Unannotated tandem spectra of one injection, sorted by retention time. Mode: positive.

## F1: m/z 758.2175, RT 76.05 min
<peaks>
429.0864 (10%)
415.0348 (34%)
359.0271 (45%)
355.0681 (26%)
344.9748 (14%)
341.0164 (28%)
299.0605 (65%)
281.0499 (51%)
239.0942 (12%)
225.0419 (17%)
221.0833 (29%)
184.0724 (100%)
167.0547 (11%)
149.0442 (44%)
</peaks>

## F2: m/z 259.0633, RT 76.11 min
<peaks>
242.9651 (8%)
242.2303 (54%)
241.1433 (100%)
217.0917 (35%)
214.1067 (12%)
203.0949 (13%)
199.1321 (23%)
189.1200 (10%)
175.2067 (10%)
173.2206 (11%)
171.1505 (8%)
137.0655 (11%)
133.0509 (7%)
122.0243 (7%)
</peaks>

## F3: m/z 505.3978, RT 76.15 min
<peaks>
497.1483 (10%)
495.9224 (6%)
489.1808 (6%)
488.4274 (16%)
487.4317 (100%)
470.0420 (12%)
460.3041 (15%)
459.3862 (12%)
446.9787 (15%)
445.4594 (13%)
417.0649 (12%)
352.3526 (5%)
293.1790 (6%)
174.1422 (8%)
</peaks>

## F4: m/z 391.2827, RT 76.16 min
<peaks>
373.2614 (12%)
279.1028 (99%)
261.0185 (21%)
233.0508 (3%)
166.9640 (24%)
148.9324 (100%)
113.0883 (31%)
</peaks>

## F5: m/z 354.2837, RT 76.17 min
<peaks>
337.2277 (30%)
336.4161 (8%)
175.0362 (70%)
103.0539 (100%)
</peaks>

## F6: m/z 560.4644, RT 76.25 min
<peaks>
551.0629 (10%)
543.5366 (52%)
542.4913 (86%)
525.4858 (10%)
524.5986 (17%)
502.4406 (13%)
500.2660 (15%)
497.4062 (11%)
479.5024 (7%)
463.0014 (7%)
461.4783 (100%)
443.2974 (7%)
430.3307 (8%)
123.1356 (7%)
</peaks>

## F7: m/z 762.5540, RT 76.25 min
<peaks>
663.4493 (3%)
607.3880 (12%)
551.3254 (15%)
495.2636 (8%)
184.0723 (61%)
100.1118 (100%)
</peaks>

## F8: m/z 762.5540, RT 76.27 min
<peaks>
744.7297 (6%)
743.7798 (3%)
663.5074 (100%)
607.4469 (10%)
184.0024 (12%)
</peaks>

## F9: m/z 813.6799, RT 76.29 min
<peaks>
796.6877 (7%)
795.6515 (56%)
777.8409 (4%)
755.5997 (4%)
753.7217 (4%)
628.6383 (10%)
185.0133 (3%)
183.9917 (100%)
</peaks>

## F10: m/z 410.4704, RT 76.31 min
<peaks>
393.3099 (58%)
392.3328 (100%)
375.2945 (8%)
374.2907 (10%)
365.3534 (13%)
352.3500 (7%)
351.3414 (6%)
350.3241 (27%)
322.3763 (7%)
311.3189 (10%)
280.2261 (6%)
217.0341 (20%)
123.1512 (7%)
100.0975 (24%)
</peaks>

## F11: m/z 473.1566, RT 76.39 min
<peaks>
417.2158 (13%)
361.1539 (6%)
237.0820 (38%)
195.0351 (100%)
116.9676 (17%)
103.0751 (12%)
100.1120 (4%)
</peaks>

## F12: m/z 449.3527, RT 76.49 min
<peaks>
432.4166 (11%)
431.4305 (70%)
391.3978 (10%)
389.2667 (11%)
309.2139 (46%)
308.2676 (29%)
291.1643 (100%)
290.1988 (99%)
289.1211 (38%)
143.0930 (18%)
142.1090 (65%)
141.1064 (77%)
99.0686 (22%)
86.1143 (10%)
</peaks>

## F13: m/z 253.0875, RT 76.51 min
<peaks>
235.1649 (3%)
211.0297 (16%)
195.1001 (3%)
195.0350 (8%)
168.9832 (100%)
150.9726 (5%)
149.1318 (3%)
132.9623 (24%)
126.9365 (15%)
116.9677 (9%)
109.1008 (5%)
108.9261 (76%)
100.1118 (9%)
95.0852 (3%)
</peaks>

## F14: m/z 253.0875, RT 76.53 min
<peaks>
235.1613 (57%)
217.1356 (19%)
210.9872 (100%)
210.1630 (5%)
207.1936 (3%)
197.1161 (5%)
195.0058 (19%)
192.9831 (17%)
169.0028 (8%)
123.0936 (5%)
</peaks>

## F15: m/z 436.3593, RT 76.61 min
<peaks>
419.3732 (10%)
418.3556 (21%)
391.3018 (100%)
390.3408 (5%)
376.2499 (3%)
324.9673 (3%)
100.1136 (49%)
</peaks>

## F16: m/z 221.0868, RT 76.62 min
<peaks>
221.0869 (100%)
179.0404 (8%)
161.0299 (28%)
132.9987 (2%)
118.9832 (34%)
116.9676 (2%)
104.9677 (3%)
102.9519 (1%)
</peaks>

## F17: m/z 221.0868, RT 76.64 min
<peaks>
204.1471 (11%)
203.1186 (100%)
193.1251 (11%)
185.1327 (8%)
179.1534 (23%)
175.1369 (14%)
165.0990 (10%)
163.1523 (12%)
162.0015 (8%)
161.0421 (59%)
151.0720 (9%)
137.0730 (11%)
123.1331 (9%)
118.9801 (7%)
</peaks>

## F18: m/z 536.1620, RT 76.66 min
<peaks>
476.8688 (12%)
417.8558 (18%)
415.0348 (36%)
359.0269 (14%)
344.9749 (27%)
341.0164 (9%)
326.9645 (7%)
299.0605 (100%)
281.0500 (72%)
223.0625 (10%)
221.0834 (11%)
167.0545 (12%)
149.0441 (61%)
100.1118 (10%)
</peaks>

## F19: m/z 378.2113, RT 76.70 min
<peaks>
362.1331 (13%)
361.2188 (55%)
360.2925 (100%)
359.4304 (22%)
342.9851 (16%)
321.3094 (10%)
319.1740 (9%)
318.1520 (11%)
315.0464 (10%)
248.1429 (10%)
123.1158 (15%)
113.0649 (13%)
100.0664 (30%)
97.0014 (16%)
</peaks>

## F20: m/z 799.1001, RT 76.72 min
<peaks>
782.7769 (16%)
781.8542 (100%)
780.8513 (71%)
763.8573 (15%)
755.7920 (14%)
741.5527 (18%)
740.6831 (18%)
739.7904 (47%)
739.0123 (20%)
669.4547 (16%)
605.2782 (11%)
525.6519 (13%)
411.1440 (10%)
184.0723 (15%)
</peaks>

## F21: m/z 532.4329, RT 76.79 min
<peaks>
523.0322 (5%)
515.3902 (100%)
514.3478 (49%)
497.4112 (7%)
490.6585 (7%)
487.5848 (8%)
474.4141 (15%)
473.3311 (4%)
472.4594 (12%)
469.3942 (5%)
458.4843 (5%)
444.5370 (5%)
433.3114 (47%)
332.1438 (8%)
</peaks>

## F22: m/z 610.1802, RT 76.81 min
<peaks>
418.9940 (16%)
400.9831 (24%)
355.0682 (81%)
344.9746 (14%)
299.0604 (43%)
285.0084 (100%)
283.2623 (13%)
281.0500 (33%)
266.9978 (13%)
239.0937 (24%)
221.0832 (52%)
167.0546 (9%)
149.0441 (47%)
100.1118 (11%)
</peaks>

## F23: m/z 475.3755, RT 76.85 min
<peaks>
458.3053 (9%)
457.3366 (64%)
419.2248 (100%)
417.3723 (9%)
363.2047 (16%)
335.2403 (9%)
321.2405 (8%)
317.1758 (12%)
307.2316 (11%)
303.2411 (15%)
289.0696 (18%)
237.1031 (10%)
169.1343 (10%)
141.1207 (10%)
</peaks>

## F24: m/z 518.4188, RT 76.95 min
<peaks>
509.8665 (11%)
501.3711 (65%)
500.5076 (100%)
483.4616 (20%)
482.5610 (15%)
475.5104 (13%)
473.4644 (30%)
472.7996 (17%)
460.4276 (19%)
459.4081 (11%)
458.2002 (23%)
455.4409 (12%)
419.3887 (75%)
123.0519 (11%)
</peaks>

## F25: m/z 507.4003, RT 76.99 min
<peaks>
490.3944 (7%)
489.4555 (65%)
488.5172 (4%)
471.4778 (6%)
462.3569 (100%)
461.4247 (16%)
450.0837 (6%)
449.3147 (5%)
448.4323 (10%)
447.4534 (14%)
</peaks>

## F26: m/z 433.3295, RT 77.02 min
<peaks>
416.3253 (6%)
415.3117 (23%)
322.8734 (32%)
320.9116 (44%)
307.1050 (32%)
293.1091 (30%)
289.1163 (100%)
288.3438 (13%)
275.0962 (100%)
148.9558 (22%)
141.0495 (70%)
127.0319 (67%)
99.0864 (16%)
85.0851 (39%)
</peaks>

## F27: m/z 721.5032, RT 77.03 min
<peaks>
564.6995 (4%)
441.2086 (5%)
340.6892 (5%)
334.0937 (4%)
257.8495 (4%)
226.0196 (5%)
220.0606 (4%)
203.0626 (5%)
185.0751 (12%)
184.0721 (100%)
178.1360 (5%)
130.0582 (4%)
100.1116 (14%)
91.1139 (5%)
</peaks>

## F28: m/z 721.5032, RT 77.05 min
<peaks>
704.7113 (29%)
703.5820 (100%)
702.5210 (19%)
689.5205 (11%)
686.7472 (13%)
685.6383 (26%)
665.6062 (16%)
663.5579 (16%)
661.5442 (54%)
633.5856 (18%)
623.7074 (13%)
578.6300 (13%)
575.4272 (12%)
184.1285 (25%)
</peaks>

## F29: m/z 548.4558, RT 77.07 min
<peaks>
531.4160 (41%)
530.4075 (100%)
503.4542 (8%)
493.4822 (6%)
490.2503 (21%)
489.3049 (7%)
488.4563 (14%)
485.4208 (6%)
475.4407 (18%)
449.4023 (46%)
448.3868 (16%)
418.4068 (10%)
306.1609 (6%)
305.1992 (10%)
</peaks>

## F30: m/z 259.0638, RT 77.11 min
<peaks>
242.1465 (50%)
241.1884 (100%)
227.2238 (17%)
224.1268 (11%)
217.1085 (63%)
203.1421 (26%)
199.2067 (24%)
198.1567 (17%)
189.1728 (9%)
185.1096 (15%)
175.1512 (11%)
173.1786 (10%)
171.2081 (11%)
149.1024 (10%)
</peaks>

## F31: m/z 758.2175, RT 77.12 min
<peaks>
429.0871 (21%)
415.0349 (36%)
359.0273 (39%)
355.0683 (29%)
341.0165 (25%)
299.0605 (58%)
285.0097 (7%)
281.0500 (43%)
239.0944 (11%)
225.0417 (15%)
221.0832 (24%)
184.0724 (100%)
149.0441 (33%)
146.9812 (8%)
</peaks>

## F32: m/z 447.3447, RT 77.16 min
<peaks>
307.1109 (33%)
289.0572 (100%)
148.9531 (6%)
141.0639 (67%)
99.0804 (16%)
85.0767 (20%)
</peaks>

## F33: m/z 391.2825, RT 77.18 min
<peaks>
373.2620 (11%)
279.1243 (100%)
261.0172 (20%)
166.9650 (19%)
148.9450 (89%)
113.0711 (27%)
71.1052 (10%)
</peaks>

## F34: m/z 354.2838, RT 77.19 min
<peaks>
337.2269 (30%)
175.0756 (73%)
103.0836 (100%)
</peaks>

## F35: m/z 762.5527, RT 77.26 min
<peaks>
663.4498 (3%)
607.3884 (12%)
551.3259 (16%)
495.2634 (9%)
184.0724 (67%)
100.1118 (100%)
</peaks>

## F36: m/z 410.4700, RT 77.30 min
<peaks>
410.4696 (100%)
393.3011 (6%)
392.2697 (10%)
375.3813 (1%)
374.4463 (1%)
369.2605 (1%)
365.2187 (1%)
352.1080 (1%)
350.2948 (2%)
311.2523 (1%)
280.1280 (1%)
216.9633 (3%)
109.0848 (1%)
100.1296 (1%)
</peaks>

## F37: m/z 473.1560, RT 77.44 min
<peaks>
417.2187 (6%)
361.1554 (12%)
305.0927 (9%)
263.0456 (3%)
237.0815 (10%)
209.0772 (4%)
195.0351 (100%)
123.0407 (5%)
116.9676 (45%)
103.0750 (12%)
100.1119 (6%)
</peaks>

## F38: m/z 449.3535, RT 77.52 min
<peaks>
432.2899 (16%)
431.3578 (80%)
391.3318 (13%)
389.3311 (13%)
309.2100 (35%)
308.2410 (24%)
307.2460 (12%)
291.1385 (77%)
290.1710 (100%)
289.0024 (37%)
142.0908 (49%)
141.0984 (67%)
99.1361 (22%)
85.1030 (24%)
</peaks>

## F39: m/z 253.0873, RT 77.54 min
<peaks>
236.1490 (4%)
235.1845 (67%)
217.2235 (13%)
211.0080 (100%)
207.2448 (5%)
197.1020 (6%)
195.0284 (25%)
193.1375 (12%)
169.0106 (8%)
123.0465 (5%)
59.0590 (10%)
</peaks>

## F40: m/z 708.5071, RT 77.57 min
<peaks>
607.3871 (8%)
551.3260 (38%)
495.2636 (100%)
439.2014 (22%)
184.0725 (5%)
100.1119 (4%)
</peaks>

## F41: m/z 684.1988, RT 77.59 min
<peaks>
429.0866 (34%)
418.9927 (7%)
400.9826 (10%)
359.0269 (100%)
355.0681 (58%)
341.0162 (63%)
299.0605 (14%)
285.0083 (22%)
281.0496 (11%)
239.0939 (18%)
225.0416 (27%)
221.0832 (40%)
149.0441 (29%)
100.1118 (7%)
</peaks>

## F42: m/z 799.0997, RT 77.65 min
<peaks>
781.7767 (100%)
780.7648 (74%)
763.7804 (15%)
755.6592 (15%)
741.9514 (23%)
740.8346 (14%)
739.7854 (60%)
738.9105 (19%)
737.6426 (12%)
714.2361 (12%)
699.4360 (12%)
657.6562 (12%)
429.0923 (13%)
184.0309 (14%)
</peaks>

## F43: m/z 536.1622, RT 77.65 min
<peaks>
503.1046 (11%)
476.8684 (26%)
417.8549 (10%)
415.0349 (56%)
359.0272 (16%)
344.9751 (11%)
341.0166 (9%)
299.0605 (100%)
281.0499 (76%)
223.0628 (10%)
221.0832 (10%)
167.0546 (9%)
149.0442 (48%)
100.1117 (9%)
</peaks>

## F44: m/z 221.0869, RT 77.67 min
<peaks>
221.0869 (100%)
179.0405 (11%)
161.0299 (37%)
132.9988 (3%)
118.9833 (48%)
116.9676 (3%)
104.9677 (5%)
102.9521 (2%)
</peaks>

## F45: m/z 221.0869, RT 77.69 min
<peaks>
204.2336 (9%)
203.1956 (100%)
193.1803 (22%)
179.1646 (16%)
175.1171 (15%)
165.1342 (11%)
164.1830 (8%)
163.0921 (21%)
161.1287 (31%)
149.1208 (6%)
135.1569 (5%)
133.1326 (5%)
123.1525 (5%)
121.0532 (8%)
</peaks>

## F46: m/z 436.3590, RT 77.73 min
<peaks>
419.3221 (11%)
418.3434 (23%)
417.4403 (4%)
400.3714 (3%)
391.2267 (100%)
378.1598 (3%)
376.2921 (4%)
337.3274 (3%)
324.1092 (3%)
322.9266 (3%)
100.0785 (46%)
</peaks>

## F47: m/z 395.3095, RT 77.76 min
<peaks>
378.3132 (12%)
377.3427 (100%)
359.3380 (17%)
349.3746 (7%)
337.2991 (11%)
335.2430 (15%)
317.2650 (6%)
193.1703 (6%)
165.1676 (7%)
151.1558 (11%)
137.1244 (6%)
123.1219 (9%)
111.0792 (6%)
109.1219 (8%)
</peaks>

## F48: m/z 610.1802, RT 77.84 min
<peaks>
418.9930 (16%)
400.9833 (24%)
355.0684 (70%)
344.9751 (14%)
299.0604 (37%)
285.0084 (100%)
283.2626 (14%)
281.0502 (32%)
266.9974 (13%)
239.0938 (25%)
225.0419 (7%)
221.0833 (50%)
167.0546 (11%)
149.0442 (43%)
</peaks>

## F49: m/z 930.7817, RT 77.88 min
<peaks>
914.4803 (15%)
913.7219 (30%)
912.9138 (100%)
886.0717 (14%)
872.8081 (21%)
871.9877 (21%)
870.8478 (16%)
867.8201 (14%)
800.6475 (15%)
631.6703 (56%)
605.7404 (17%)
603.6467 (36%)
594.4432 (32%)
576.5811 (15%)
</peaks>

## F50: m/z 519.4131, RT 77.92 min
<peaks>
503.1790 (13%)
502.4576 (17%)
501.4680 (100%)
500.5390 (10%)
484.4217 (6%)
483.3417 (9%)
474.4040 (6%)
473.4748 (5%)
461.3749 (16%)
459.3644 (9%)
445.4388 (8%)
443.4997 (5%)
431.2946 (5%)
420.2503 (11%)
</peaks>

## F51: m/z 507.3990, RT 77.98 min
<peaks>
498.7281 (4%)
490.4495 (13%)
489.4075 (76%)
471.4374 (7%)
463.3501 (3%)
462.3694 (100%)
461.4819 (14%)
450.0310 (7%)
449.3193 (10%)
448.4422 (9%)
447.4220 (11%)
429.5197 (3%)
419.3734 (3%)
408.3562 (4%)
</peaks>

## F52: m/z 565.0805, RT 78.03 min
<peaks>
548.5116 (22%)
547.5542 (77%)
546.5356 (53%)
529.5825 (14%)
528.7975 (8%)
507.3304 (8%)
505.4586 (24%)
504.6059 (8%)
491.5383 (7%)
477.4219 (13%)
465.5468 (7%)
435.2511 (7%)
371.0822 (100%)
309.2091 (14%)
</peaks>

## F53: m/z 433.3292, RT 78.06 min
<peaks>
416.2540 (6%)
415.4089 (21%)
322.9063 (26%)
320.9089 (38%)
307.1442 (25%)
293.1412 (26%)
289.0628 (100%)
275.0691 (99%)
210.9193 (4%)
148.9480 (19%)
141.0518 (64%)
127.0558 (50%)
99.0815 (13%)
85.1009 (27%)
</peaks>

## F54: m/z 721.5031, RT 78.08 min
<peaks>
704.6765 (19%)
703.6779 (100%)
702.8289 (22%)
685.6522 (14%)
661.4877 (80%)
647.4354 (11%)
633.5049 (27%)
623.6074 (10%)
622.6450 (12%)
597.5725 (15%)
595.5463 (22%)
591.3661 (20%)
183.9654 (23%)
169.1814 (14%)
</peaks>

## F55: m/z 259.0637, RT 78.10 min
<peaks>
242.0518 (47%)
241.2051 (100%)
240.1161 (17%)
217.1460 (56%)
215.1320 (23%)
213.1087 (19%)
203.1423 (52%)
201.2039 (22%)
199.1694 (51%)
198.2245 (24%)
185.1698 (15%)
175.1852 (14%)
157.0141 (16%)
149.0627 (20%)
</peaks>

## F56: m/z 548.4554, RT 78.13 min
<peaks>
531.4188 (65%)
530.6161 (100%)
529.9872 (20%)
513.4498 (13%)
512.5301 (15%)
490.2817 (24%)
489.5038 (13%)
488.4704 (22%)
475.4386 (18%)
449.4274 (65%)
448.4221 (21%)
418.2878 (13%)
306.2163 (14%)
305.2053 (11%)
</peaks>

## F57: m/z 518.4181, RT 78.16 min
<peaks>
501.3198 (62%)
500.3960 (100%)
499.4559 (22%)
483.4130 (18%)
473.3491 (50%)
462.4868 (10%)
460.4247 (22%)
458.4599 (15%)
455.4233 (9%)
444.4122 (8%)
419.3027 (74%)
401.1833 (13%)
388.3015 (11%)
387.3203 (9%)
</peaks>

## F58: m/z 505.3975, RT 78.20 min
<peaks>
488.3788 (40%)
487.4310 (100%)
486.5579 (11%)
460.3530 (27%)
459.4500 (18%)
447.1042 (25%)
445.4312 (19%)
429.3479 (13%)
417.3043 (11%)
416.2278 (12%)
405.2921 (9%)
377.4128 (10%)
313.1624 (10%)
295.2556 (10%)
</peaks>

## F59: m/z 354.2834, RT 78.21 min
<peaks>
337.2446 (30%)
336.4097 (6%)
175.0872 (70%)
103.0856 (100%)
</peaks>

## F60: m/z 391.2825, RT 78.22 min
<peaks>
373.3711 (12%)
279.1091 (94%)
261.0475 (22%)
166.9620 (21%)
148.9614 (100%)
113.0738 (28%)
71.1038 (11%)
</peaks>

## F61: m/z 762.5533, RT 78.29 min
<peaks>
607.3880 (13%)
551.3251 (14%)
495.2635 (7%)
184.0723 (77%)
100.1117 (100%)
</peaks>

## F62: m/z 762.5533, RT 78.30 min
<peaks>
744.6985 (5%)
663.5120 (100%)
607.4852 (10%)
183.9855 (15%)
</peaks>

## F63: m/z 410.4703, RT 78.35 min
<peaks>
393.3618 (47%)
392.3564 (100%)
375.3548 (12%)
369.1564 (8%)
368.2693 (6%)
364.2310 (7%)
353.3498 (8%)
352.4245 (8%)
351.2694 (6%)
350.2760 (17%)
336.2973 (6%)
311.2134 (11%)
279.1796 (5%)
217.0135 (45%)
</peaks>

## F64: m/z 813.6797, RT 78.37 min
<peaks>
796.6643 (6%)
795.7817 (38%)
794.8770 (4%)
755.9637 (3%)
755.0796 (4%)
754.0107 (5%)
753.1095 (3%)
628.6537 (10%)
184.0151 (100%)
</peaks>

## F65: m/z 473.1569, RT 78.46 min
<peaks>
417.2147 (5%)
361.1562 (12%)
305.0919 (5%)
267.1167 (7%)
263.0434 (3%)
255.1176 (4%)
237.0811 (8%)
209.0771 (4%)
195.0349 (100%)
123.0793 (3%)
123.0410 (4%)
116.9675 (42%)
103.0749 (10%)
100.1117 (4%)
</peaks>

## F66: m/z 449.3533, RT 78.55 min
<peaks>
433.1535 (15%)
431.3345 (69%)
389.2777 (20%)
309.1756 (43%)
308.1359 (28%)
291.2017 (100%)
290.1268 (87%)
289.0397 (37%)
143.1004 (12%)
142.0649 (54%)
141.0537 (77%)
99.0598 (23%)
86.0845 (13%)
84.9911 (25%)
</peaks>

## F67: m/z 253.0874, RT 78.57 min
<peaks>
236.2411 (5%)
235.1597 (58%)
217.2332 (15%)
210.9857 (100%)
207.2460 (11%)
197.0525 (3%)
195.0665 (24%)
192.9886 (13%)
168.9627 (7%)
123.0438 (5%)
</peaks>

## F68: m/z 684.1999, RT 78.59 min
<peaks>
418.9943 (10%)
400.9824 (14%)
359.0269 (100%)
355.0678 (32%)
341.0164 (65%)
324.9865 (8%)
299.0603 (19%)
285.0081 (39%)
281.0497 (15%)
239.0934 (17%)
225.0416 (42%)
221.0832 (42%)
167.0540 (10%)
149.0441 (48%)
</peaks>

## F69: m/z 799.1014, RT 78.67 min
<peaks>
782.8248 (12%)
781.8185 (100%)
780.8313 (65%)
762.8981 (12%)
741.6521 (15%)
740.6259 (33%)
739.6572 (80%)
738.7382 (17%)
669.6881 (15%)
605.3202 (22%)
539.5468 (12%)
429.1514 (20%)
411.0656 (11%)
184.0431 (12%)
</peaks>

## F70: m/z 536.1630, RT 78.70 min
<peaks>
476.8687 (13%)
417.8562 (14%)
415.0349 (46%)
359.0273 (14%)
344.9748 (23%)
341.0162 (10%)
299.0606 (100%)
281.0500 (74%)
239.0938 (5%)
223.0627 (11%)
221.0834 (11%)
167.0547 (13%)
149.0442 (50%)
100.1117 (6%)
</peaks>

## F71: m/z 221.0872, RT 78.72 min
<peaks>
221.0869 (100%)
179.0404 (9%)
161.0299 (28%)
160.9261 (2%)
132.9987 (2%)
118.9833 (32%)
116.9676 (2%)
104.9677 (3%)
102.9520 (1%)
</peaks>

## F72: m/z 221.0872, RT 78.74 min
<peaks>
204.1530 (4%)
203.1875 (100%)
193.1378 (5%)
179.2153 (16%)
175.2054 (9%)
165.1766 (8%)
164.1460 (6%)
163.2136 (17%)
161.0478 (26%)
147.1160 (9%)
137.1702 (5%)
123.1212 (5%)
119.0784 (6%)
</peaks>

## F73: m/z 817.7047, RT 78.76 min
<peaks>
800.7297 (10%)
799.7333 (56%)
798.9368 (11%)
781.6306 (4%)
759.5695 (8%)
758.6769 (5%)
757.6906 (14%)
756.7585 (4%)
743.0763 (4%)
685.6018 (4%)
645.5327 (5%)
186.0297 (7%)
184.9554 (21%)
183.9776 (100%)
</peaks>

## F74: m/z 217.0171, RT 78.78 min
<peaks>
200.1657 (12%)
199.0531 (100%)
189.1743 (16%)
185.1028 (7%)
176.0530 (39%)
175.0925 (22%)
173.1033 (36%)
158.0613 (22%)
157.0901 (97%)
155.1874 (61%)
145.0762 (7%)
140.1393 (8%)
133.0797 (14%)
119.1570 (8%)
</peaks>

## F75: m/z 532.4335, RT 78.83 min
<peaks>
516.1729 (5%)
515.3643 (100%)
514.4164 (75%)
497.3105 (8%)
487.5038 (12%)
475.3124 (6%)
474.3397 (14%)
472.4229 (10%)
469.3047 (4%)
433.2867 (55%)
415.1992 (5%)
391.3465 (4%)
386.3290 (4%)
330.2372 (4%)
</peaks>

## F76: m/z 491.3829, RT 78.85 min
<peaks>
482.6833 (13%)
474.3657 (15%)
473.3890 (100%)
455.3316 (10%)
450.2001 (9%)
446.3797 (7%)
445.4222 (6%)
435.2095 (10%)
433.4198 (8%)
431.3841 (15%)
417.4483 (11%)
403.2787 (8%)
392.2747 (8%)
291.2539 (5%)
</peaks>

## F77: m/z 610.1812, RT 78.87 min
<peaks>
418.9940 (15%)
400.9835 (26%)
355.0681 (86%)
344.9747 (15%)
299.0605 (43%)
285.0083 (100%)
283.2620 (22%)
281.0499 (31%)
266.9977 (15%)
239.0938 (29%)
225.0417 (9%)
221.0831 (51%)
167.0545 (10%)
149.0441 (45%)
</peaks>

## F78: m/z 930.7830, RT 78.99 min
<peaks>
921.6952 (9%)
913.9170 (48%)
912.7218 (100%)
895.6262 (31%)
887.7255 (7%)
886.8706 (8%)
872.8259 (7%)
870.7118 (21%)
812.9363 (7%)
784.6432 (8%)
631.6116 (26%)
603.6772 (11%)
574.6561 (7%)
414.2940 (8%)
</peaks>

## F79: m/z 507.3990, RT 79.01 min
<peaks>
490.4624 (11%)
489.4939 (65%)
471.5194 (12%)
463.2529 (4%)
462.4183 (100%)
461.5266 (14%)
450.0923 (15%)
449.3735 (8%)
447.4109 (14%)
419.4955 (5%)
</peaks>

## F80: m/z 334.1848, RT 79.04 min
<peaks>
317.1977 (100%)
316.2363 (50%)
299.1904 (14%)
271.1471 (12%)
171.1256 (12%)
169.0898 (14%)
167.1333 (13%)
149.0267 (13%)
115.0183 (19%)
113.0803 (16%)
111.0756 (16%)
109.1093 (14%)
101.1308 (25%)
97.0257 (20%)
</peaks>

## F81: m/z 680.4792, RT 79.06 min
<peaks>
663.5726 (27%)
662.5126 (100%)
645.7290 (8%)
644.6606 (15%)
632.9893 (5%)
627.0620 (11%)
624.4829 (26%)
623.5055 (6%)
622.5664 (8%)
620.6232 (5%)
617.6505 (4%)
608.4832 (5%)
606.3140 (8%)
581.6499 (5%)
</peaks>

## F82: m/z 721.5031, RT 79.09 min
<peaks>
601.8571 (4%)
596.7171 (5%)
488.0184 (4%)
423.4261 (4%)
185.0757 (15%)
184.0724 (100%)
181.0815 (6%)
153.1442 (3%)
100.1119 (11%)
</peaks>

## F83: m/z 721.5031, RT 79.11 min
<peaks>
704.6943 (36%)
703.6753 (100%)
702.8496 (44%)
663.6440 (28%)
661.4192 (62%)
647.5295 (13%)
643.5157 (15%)
623.6093 (25%)
619.3767 (19%)
589.4545 (13%)
533.3964 (18%)
475.7094 (14%)
347.2552 (13%)
183.9814 (31%)
</peaks>

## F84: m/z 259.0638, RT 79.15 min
<peaks>
242.1852 (41%)
241.1949 (100%)
231.1583 (22%)
227.1902 (18%)
217.0326 (50%)
215.2364 (16%)
213.1725 (13%)
203.1605 (18%)
200.1608 (11%)
199.2378 (41%)
185.1896 (20%)
175.1642 (14%)
161.0281 (12%)
157.0642 (24%)
</peaks>

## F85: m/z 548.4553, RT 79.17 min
<peaks>
531.4211 (63%)
530.4819 (100%)
529.6968 (10%)
513.2943 (11%)
512.4434 (14%)
491.1651 (18%)
490.2632 (18%)
488.3545 (21%)
475.4332 (15%)
449.3968 (40%)
448.3328 (19%)
418.3776 (20%)
306.1801 (11%)
305.1736 (14%)
</peaks>

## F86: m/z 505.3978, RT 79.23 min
<peaks>
496.8196 (15%)
488.4472 (22%)
487.3412 (100%)
470.3940 (13%)
469.4017 (9%)
460.3923 (8%)
447.4695 (12%)
446.7146 (7%)
445.2439 (35%)
424.3143 (7%)
417.2104 (12%)
393.2390 (7%)
283.1360 (14%)
281.1075 (9%)
</peaks>

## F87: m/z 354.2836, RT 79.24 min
<peaks>
337.2242 (30%)
336.3949 (7%)
175.0664 (71%)
103.0885 (100%)
</peaks>

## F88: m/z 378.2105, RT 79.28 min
<peaks>
361.2415 (75%)
360.3971 (100%)
343.2270 (23%)
342.3905 (16%)
320.1416 (29%)
319.1965 (16%)
318.1861 (24%)
248.2300 (13%)
237.2564 (11%)
123.0442 (12%)
115.1135 (10%)
113.0767 (16%)
109.0959 (11%)
97.1050 (19%)
</peaks>

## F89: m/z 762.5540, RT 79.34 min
<peaks>
607.3887 (11%)
551.3260 (15%)
495.2639 (9%)
184.0724 (81%)
100.1118 (100%)
</peaks>

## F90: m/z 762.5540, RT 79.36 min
<peaks>
744.7905 (7%)
744.0966 (3%)
664.2738 (3%)
663.4664 (100%)
607.4246 (11%)
184.0096 (16%)
</peaks>

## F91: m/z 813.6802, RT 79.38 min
<peaks>
796.8689 (5%)
795.7980 (48%)
794.9087 (7%)
755.6958 (5%)
754.7531 (6%)
753.7045 (6%)
673.5981 (3%)
631.0945 (3%)
628.6653 (13%)
184.0323 (100%)
</peaks>

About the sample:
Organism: Mus musculus
Acquired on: LTQ Orbitrap Velos Pro
Method: lipidomics LC-MS/MS positive mode, LTQ Orbitrap Velos Pro
Material: lung
Time: 2 days
Project: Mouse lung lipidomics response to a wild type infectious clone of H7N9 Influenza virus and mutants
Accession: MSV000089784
